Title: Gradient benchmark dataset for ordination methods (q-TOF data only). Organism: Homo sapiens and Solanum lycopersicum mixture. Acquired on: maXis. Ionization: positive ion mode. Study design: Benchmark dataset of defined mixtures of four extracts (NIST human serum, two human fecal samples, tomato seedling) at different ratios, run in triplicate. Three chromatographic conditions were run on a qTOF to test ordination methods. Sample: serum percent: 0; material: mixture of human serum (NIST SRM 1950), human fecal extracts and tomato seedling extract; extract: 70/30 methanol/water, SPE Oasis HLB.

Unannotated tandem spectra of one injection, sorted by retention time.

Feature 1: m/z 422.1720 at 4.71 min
Minor | 201.0829; 215.0966; 241.1039; 242.1081; 243.1150; 254.1087; 255.1196; 256.1237; 257.1303; 268.1250; 272.1468; 273.1035; 282.1399; 283.1460; 285.1589; 298.1714; 300.1138; 315.1475; 328.1455; 342.1603; 343.1664; 344.1769; 345.1827
Intermediate | 271.1440; 284.1559
Dominant | 270.1403

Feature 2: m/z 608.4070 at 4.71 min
Minor | 110.1103; 115.0762; 137.0683; 140.0828; 180.1081; 182.0887; 191.1250; 200.1179; 230.1230; 242.1626; 244.1366; 268.0874; 274.1544; 301.1495; 336.1287; 336.2814; 337.1205; 348.0810; 365.1860; 393.2920; 606.4489
Intermediate | 157.0966; 171.1234; 199.1204; 287.1511; 335.1252
Dominant | 273.1448; 286.1512

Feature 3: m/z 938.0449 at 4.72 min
Minor | 90.0545; 139.0425; 141.0530; 143.1252; 181.0991; 195.1119; 209.0885; 242.1878; 249.0520; 258.1109; 298.1406; 310.2030; 316.1568; 343.1560; 344.1554; 350.1374; 358.1452; 371.1306; 409.2566; 448.2525; 471.2536; 479.1689; 481.2699; 484.2237; 499.2805; 500.2633; 502.3656; 503.3716; 561.2668; 583.2838; 670.2910; 700.3978
Intermediate | 129.1007; 155.0655; 501.3545
Dominant | 187.1074

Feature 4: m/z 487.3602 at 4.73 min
Intermediate | 84.0801; 108.0595; 118.0664; 125.0601; 134.0620; 145.0928; 151.0755; 158.1065; 161.1329; 163.1540; 173.1296; 177.1298; 189.0657; 203.1722; 219.1757; 220.0937; 245.1392; 268.1182; 275.0987; 300.2658; 336.2998; 338.2758; 339.2195; 411.3409; 423.3325
Dominant | 119.0880; 135.1158; 152.0721; 165.0876; 178.0458; 196.0609; 201.1277; 299.2608; 337.2727; 472.2845; 485.3074

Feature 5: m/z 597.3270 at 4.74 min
Minor | 95.0842; 98.9870; 109.0290; 109.1023; 119.0816; 121.0951; 123.1145; 125.0935; 127.0377; 145.0449; 155.0102; 159.1131; 163.1528; 181.1046; 213.1622; 230.1366; 233.0686; 237.1660; 245.2277; 261.0358; 263.2354; 286.1587; 288.1332; 319.2645; 335.0822; 339.2797; 341.1676; 345.1757; 355.0628; 356.1592; 451.1872; 470.2776; 529.3193; 595.3372
Intermediate | 338.2782
Dominant | 337.2709

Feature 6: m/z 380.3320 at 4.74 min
Intermediate | 107.0845; 117.0733; 133.1007; 135.1193; 136.0716; 166.0863; 167.0622; 169.1008; 215.1776; 216.1817; 237.1258; 247.9300; 255.9967; 318.2739; 319.2789; 336.2934; 353.9496; 355.9566; 365.3163; 378.2742
Dominant | 167.0932; 181.1080; 194.1224

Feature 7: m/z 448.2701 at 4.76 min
Minor | 86.0050; 91.0528; 93.0690; 105.0694; 107.0838; 116.0688; 117.0692; 119.0834; 121.1004; 129.0717; 131.0159; 131.0839; 133.0139; 133.1004; 134.0069; 141.0685; 143.0854; 145.0997; 146.0267; 147.1165; 155.0864; 157.1013; 159.1159; 160.0408; 171.1168; 174.0203; 183.1175; 185.1316; 192.0317; 284.2379; 342.2196; 389.2312; 403.2481
Intermediate | 388.2306; 402.2460
Dominant | 132.0104

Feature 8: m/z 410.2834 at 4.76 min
Minor | 98.9831; 108.0908; 109.1007; 114.0870; 123.1177; 151.0717; 155.0136; 161.1297; 185.1349; 207.1773; 215.1786; 223.0885; 244.2120; 247.1683; 299.1429; 315.2370; 339.2209; 340.2253; 392.2557
Intermediate | 239.2557; 256.2631
Dominant | 238.2526

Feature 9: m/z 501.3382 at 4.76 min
Intermediate | 120.0766; 135.0784; 159.1172; 161.1319; 175.1527; 240.1763; 268.0794; 287.6874; 337.2696; 351.2501; 378.2477; 404.1694; 415.2870; 421.3212; 439.3046
Dominant | 499.3026; 499.3625

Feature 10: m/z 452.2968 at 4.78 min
Minor | 81.0680; 93.0702; 98.9821; 107.0846; 121.1007; 135.1149; 137.0582; 137.1339; 147.1156; 149.1335; 155.0107; 161.1336; 163.0755; 175.1456; 177.0918; 177.1284; 178.0936; 184.0766; 187.1466; 191.1064; 193.1178; 219.2140; 225.1618; 237.2176; 249.1849; 255.2117; 281.2705; 313.2663; 358.2825; 431.2427; 449.2536; 450.3317
Intermediate | 280.2631; 312.2624; 357.2785
Dominant | 311.2586

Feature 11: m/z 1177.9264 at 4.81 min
Minor | 339.2681; 340.2717; 359.2852; 376.2927; 393.3000; 767.5797; 768.5837; 785.5903; 786.5931; 787.5977
Intermediate | 358.2820; 375.2890
Dominant | 357.2785

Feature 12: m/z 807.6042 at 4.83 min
Minor | 357.2784; 358.2832; 414.2702; 417.2881; 433.2922; 434.2957
Intermediate | 413.2658; 416.2852
Dominant | 415.2815

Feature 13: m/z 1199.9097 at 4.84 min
Minor | 413.2664; 414.2687; 417.2884; 433.2938; 434.2983; 807.5707; 808.5687; 809.5771
Intermediate | 416.2850
Dominant | 415.2821

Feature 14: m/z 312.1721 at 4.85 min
Minor | 103.0535; 112.0749; 115.0544; 131.0484; 132.0525; 135.0444; 138.0907; 142.0732; 159.0434; 161.0599; 164.1064; 170.0688; 171.0711; 185.0614; 187.0767; 198.0620; 200.0786; 209.0599; 228.0736
Intermediate | 197.0591; 199.0748; 227.0701
Dominant | 141.0694; 169.0646

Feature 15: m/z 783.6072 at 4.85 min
Minor | 135.1158; 147.1158; 161.1335; 175.1486; 195.1378; 211.1486; 213.1617; 215.1797; 221.1523; 227.1431; 227.1797; 229.1588; 229.1957; 241.1589; 243.2083; 247.1685; 261.1835; 275.1987; 285.2225; 313.2170; 319.2411; 321.2592; 338.2567; 339.2657; 349.1981; 358.2812; 359.2816; 374.2770; 375.2834; 390.3198; 473.3185
Intermediate | 337.2521; 356.2668; 373.2740
Dominant | 355.2635; 357.2785

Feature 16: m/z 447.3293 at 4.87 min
Minor | 107.0831; 119.0858; 131.0864; 147.1169; 161.1340; 163.1094; 175.1114; 177.1283; 191.1431; 197.1347; 199.1478; 211.1466; 213.1631; 223.1485; 255.2117; 313.2191
Intermediate | 133.0996; 135.1158; 145.1017; 157.1003; 159.1161; 171.1178; 173.1319; 185.1342; 187.1482; 215.1441; 253.1970; 279.2109; 297.2220; 316.2339; 333.2407; 412.2893; 430.3015
Dominant | 315.2317; 411.2899; 429.3012

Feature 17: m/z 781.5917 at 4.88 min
Minor | 102.0579; 133.1010; 145.1018; 159.1143; 165.1310; 187.1514; 195.1390; 217.1582; 223.1489; 230.1549; 241.1958; 259.1720; 261.1878; 281.1965; 285.2220; 299.2615; 319.2411; 320.2427; 334.1458; 335.1547; 338.2536; 339.2628; 350.2050; 355.1749; 358.2867; 374.2774; 390.3167; 393.2595; 394.2674; 395.2780; 473.3328
Intermediate | 337.2519; 356.2643; 357.2770
Dominant | 355.2653; 373.2744

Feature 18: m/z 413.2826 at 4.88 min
Intermediate | 105.0689; 107.0865; 120.0907; 121.1016; 131.0841; 135.1113; 137.0627; 151.1125; 159.1236; 161.1275; 187.0757; 187.1467; 191.1063; 199.1440; 201.1682; 214.1682; 221.1460; 223.1421; 229.1922; 235.1585; 253.1982; 261.1893; 379.2908
Dominant | 109.1002; 119.0863; 145.1016; 147.1175; 151.0703; 171.1157; 213.1638; 215.1840; 337.2521; 355.2621; 357.2784; 397.3117; 411.2525

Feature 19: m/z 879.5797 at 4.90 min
Minor | 180.1031; 198.0526; 213.1093; 216.0563; 217.0764; 229.0452; 268.2643; 300.2536; 379.2255; 393.2713; 423.2439; 431.2217; 445.2302; 448.2444; 449.2888; 487.3458; 489.3015; 501.3142; 684.2552; 693.2616
Intermediate | 422.2681; 441.2831
Dominant | 299.2591; 440.2788

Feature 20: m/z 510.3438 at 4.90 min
Minor | 93.0681; 119.0831; 121.0980; 122.0790; 133.1003; 135.1175; 138.1107; 157.1030; 161.1292; 162.1148; 169.1006; 175.1485; 177.1270; 187.1455; 201.1646; 213.1633; 217.1533; 225.1662; 227.1806; 229.1597; 231.1786; 236.0899; 239.1792; 243.1705; 257.1895; 297.2177; 322.2581; 457.3549; 458.3551; 476.3719; 493.3816; 494.3820
Intermediate | 321.2583; 339.2686; 475.3694
Dominant | 137.1062

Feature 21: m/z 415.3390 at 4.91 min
Minor | 95.0835; 107.0864; 121.0982; 131.0816; 133.1003; 143.0852; 157.1007; 161.0958; 187.1509; 197.1303; 200.1483; 211.1485; 225.1650; 235.1690; 253.1940; 287.1996; 289.2164
Intermediate | 105.0690; 109.1003; 119.0838; 135.1161; 145.0993; 147.1142; 159.1146; 171.1165; 173.1320; 185.1299; 199.1455; 215.1789; 227.1806; 241.1949; 254.2042; 255.2116; 398.3171
Dominant | 213.1642; 397.3101

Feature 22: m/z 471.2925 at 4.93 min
Minor | 98.9840; 109.0968; 111.1163; 121.0990; 133.1012; 134.1035; 147.1176; 149.0942; 151.1481; 155.0116; 157.1149; 159.1169; 162.1427; 163.0556; 165.0918; 171.1183; 173.0176; 173.1356; 175.1484; 185.1350; 191.0712; 196.0594; 207.2145; 241.1885; 243.2278; 279.1989; 299.1850; 301.2641; 344.8876; 391.1852; 397.3104; 435.2367
Intermediate | 300.2608
Dominant | 299.2574

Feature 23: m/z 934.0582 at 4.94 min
Minor | 143.1184; 183.1489; 188.1122; 203.1401; 209.0903; 211.1442; 228.1331; 242.1528; 242.1864; 260.1598; 313.1857; 313.2220; 324.2277; 341.2162; 343.1472; 359.2243; 373.1392; 483.2942; 486.2141; 499.2840; 666.3262; 683.4092; 684.3405; 737.3658; 826.4008
Intermediate | 129.1014; 171.1128; 274.0854; 372.1404; 456.2263; 485.2222; 597.3047; 598.3093
Dominant | 187.1076; 371.1392; 484.2227

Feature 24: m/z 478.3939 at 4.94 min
Minor | 84.0835; 93.0693; 95.0428; 105.1093; 107.0817; 137.0959; 151.0726; 159.1214; 161.1304; 163.1563; 164.0849; 165.0668; 166.0892; 175.1083; 175.1440; 177.0916; 179.0501; 179.0729; 189.1647; 190.1060; 194.9964; 203.1842; 217.0680; 255.2079; 269.1962; 385.2330; 389.2026
Intermediate | 132.0964; 149.0958; 165.0920; 189.1290; 205.1224
Dominant | 104.1065

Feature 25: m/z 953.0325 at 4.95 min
Minor | 129.1024; 155.0056; 155.0651; 168.0600; 173.0795; 180.1034; 183.1482; 184.1567; 185.0762; 202.0701; 211.1424; 213.1084; 335.1496; 343.1471; 373.1347; 435.2737; 439.2024; 456.2238; 467.1923; 485.2301; 493.2629; 496.2629; 503.3759; 515.3337; 597.3069; 644.0008; 816.9156; 910.4684; 937.4882
Intermediate | 274.0837; 371.1390; 484.2113
Dominant | 334.1394

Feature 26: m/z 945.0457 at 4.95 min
Minor | 86.0950; 155.0705; 171.1071; 187.1047; 202.1247; 203.1398; 282.1363; 313.2291; 324.2233; 330.1682; 359.2177; 373.1359; 393.2492; 412.2518; 486.2230; 552.3026; 599.3118; 666.3392; 693.3845; 737.3644; 826.4124; 877.5040
Intermediate | 129.0998; 183.1523; 211.1425; 274.0854; 343.1429; 372.1425; 439.2010; 485.2275; 597.3033; 764.4251
Dominant | 201.1222; 371.1364; 456.2300; 484.2230

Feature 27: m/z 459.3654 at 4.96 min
Minor | 95.0842; 107.0864; 119.0866; 121.1023; 133.1021; 135.1168; 145.0992; 147.1168; 149.0946; 149.1312; 159.1168; 161.1344; 162.1326; 173.1333; 175.1441; 176.9922; 178.1676; 191.1411; 191.1774; 203.1814; 205.1219; 207.1761; 227.1776; 247.1709; 308.9505; 395.3372; 401.2017; 457.3194
Intermediate | 187.1454; 189.1633; 201.1627; 205.1588; 219.1713; 299.2588; 419.2189
Dominant | 177.1628

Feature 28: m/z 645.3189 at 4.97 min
Minor | 127.0725; 129.0453; 137.0616; 162.1166; 165.0840; 180.0956; 203.1749; 228.9756; 329.1225; 335.2223; 336.2466; 337.0831; 337.2338; 624.3156; 642.3782; 643.2755; 643.3758
Intermediate | 333.2080; 335.1415
Dominant | 334.1413

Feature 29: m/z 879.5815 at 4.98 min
Minor | 155.0111; 216.0646; 268.2629; 301.2628; 379.2245; 380.2284; 423.2690; 441.2828; 442.2811
Intermediate | 300.2611; 422.2650
Dominant | 299.2578; 440.2767

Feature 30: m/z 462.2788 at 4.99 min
Minor | 120.9667; 131.0847; 151.0750; 151.1133; 165.0911; 172.9533; 176.9911; 177.0900; 177.1622; 178.1641; 187.1463; 190.9641; 191.1059; 205.1216; 225.2224; 226.2283; 228.9795; 232.9744; 246.9846; 270.9299; 308.9428; 326.9509; 339.2557; 364.9639; 417.1708; 421.2218; 435.1850; 436.1774; 453.1947; 459.3437
Intermediate | 195.0026; 300.2623; 401.2072; 420.2209
Dominant | 299.2581; 419.2161

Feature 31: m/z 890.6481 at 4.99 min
Minor | 142.0291; 155.0085; 155.0706; 180.1066; 216.0634; 218.0684; 268.2618; 301.1524; 301.2675; 379.2228; 380.2347; 381.2329; 397.3170; 401.3338; 419.2211; 423.2767; 442.3204; 443.2816; 451.1573; 455.3266; 457.3285; 462.2580; 473.2738; 559.3265
Intermediate | 300.2608; 422.2671; 441.2766
Dominant | 299.2573; 440.2769

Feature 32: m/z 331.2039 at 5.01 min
Minor | 143.0472; 149.0588; 165.0907; 169.1012; 175.0727; 183.0813; 185.0939; 187.0752; 187.1142; 197.1335; 199.1106; 200.0826; 201.0904; 203.1070; 205.1227; 211.1092; 216.1112; 217.1207; 226.1303; 242.1324; 244.1431; 245.1535; 261.1130; 268.1799; 271.1656; 286.1884; 313.1779
Intermediate | 173.0595; 191.1074; 197.0959; 225.1258; 229.1218; 243.1375; 267.1734
Dominant | 215.1066; 285.1850

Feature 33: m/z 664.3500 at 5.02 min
Minor | 173.0606; 191.1114; 205.1194; 215.1070; 216.1101; 225.1282; 243.1382; 244.1567; 245.1543; 268.1757; 269.1948; 271.1301; 275.1302; 287.1911; 289.1440; 303.1961; 304.2000; 307.1665; 313.1760; 314.1890; 333.2054; 334.2109; 335.2171; 335.2551; 337.0689; 337.0994; 337.2333; 622.0293
Intermediate | 267.1736; 286.1889; 332.1947; 335.1455; 353.1690
Dominant | 285.1859; 331.1923; 334.1403

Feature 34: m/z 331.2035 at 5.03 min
Minor | 149.0586; 161.0593; 163.0745; 165.0902; 169.0638; 169.1008; 175.0738; 183.0807; 185.0956; 187.0750; 197.1327; 198.0997; 199.1101; 200.0828; 201.0898; 203.1067; 205.1224; 211.1116; 216.1094; 217.1227; 226.1308; 242.1295; 244.1421; 245.1518; 257.1904; 268.1783; 286.1895
Intermediate | 173.0594; 191.1062; 197.0958; 225.1274; 229.1228; 243.1380; 267.1740; 285.1853
Dominant | 215.1064

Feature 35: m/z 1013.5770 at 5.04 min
Minor | 155.0735; 307.1661; 355.1761; 371.1847; 372.1838; 394.2018; 683.3585
Intermediate | 354.1763
Dominant | 353.1721

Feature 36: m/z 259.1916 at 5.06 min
Minor | 105.0646; 121.0908; 131.0736; 135.1003; 136.1100; 138.0902; 160.1101; 170.0966; 174.1151; 186.0807; 186.1284; 196.1055; 198.0839; 199.1302; 201.1010; 201.1341; 202.1127; 213.1118; 214.1084; 215.1621; 227.1186; 228.1250; 231.1441; 242.1505; 244.1546
Intermediate | 122.0953; 134.0953; 187.1242; 188.1073; 200.0992; 212.1082; 216.1284; 229.1339; 230.1404; 243.1499
Dominant | 215.1178

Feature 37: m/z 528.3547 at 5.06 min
Minor | 107.0832; 133.1006; 135.1154; 147.1153; 149.1315; 154.0476; 161.1325; 173.1317; 175.1471; 177.1285; 185.1315; 187.1465; 189.1648; 203.1427; 211.1468; 218.0806; 225.1618; 229.1936; 231.1741; 237.0954; 243.1737; 243.2107; 297.2574; 302.1377; 322.2593; 330.1693; 340.2707; 394.2103
Intermediate | 201.1635; 215.1797; 229.1580; 236.0920; 321.2578; 493.3144
Dominant | 339.2672; 492.3097

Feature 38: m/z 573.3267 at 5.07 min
Minor | 98.9815; 109.0997; 155.0097; 173.0207; 239.2372; 257.2480; 261.0378; 315.2811; 317.0652; 335.0749
Intermediate | 314.2785
Dominant | 313.2735

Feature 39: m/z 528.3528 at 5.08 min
Minor | 135.1162; 136.0389; 147.1159; 149.1318; 154.0487; 159.1167; 175.1487; 177.1267; 187.1474; 189.1636; 203.1425; 211.1481; 213.1631; 217.1576; 218.0824; 225.1639; 227.1788; 229.1958; 231.1737; 243.1744; 243.2115; 257.1893; 295.2419; 297.2587; 322.2615; 382.2016
Intermediate | 161.1321; 201.1632; 215.1789; 229.1588; 236.0917; 321.2582; 340.2716; 493.3163
Dominant | 339.2684; 492.3109

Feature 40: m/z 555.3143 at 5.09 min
Minor | 95.0833; 109.0336; 110.1058; 112.0772; 135.1181; 136.0763; 161.1324; 165.0858; 180.0941; 189.1602; 201.0558; 221.2289; 233.0497; 236.0910; 239.2366; 240.2320; 246.9883; 255.2136; 285.1073; 299.1566; 380.3379; 453.2011; 492.3163; 493.3191; 499.2856; 509.1888; 534.3223; 547.2318; 552.3326; 553.2823; 553.3218
Intermediate | 98.9838; 313.2692
Dominant | 155.0095
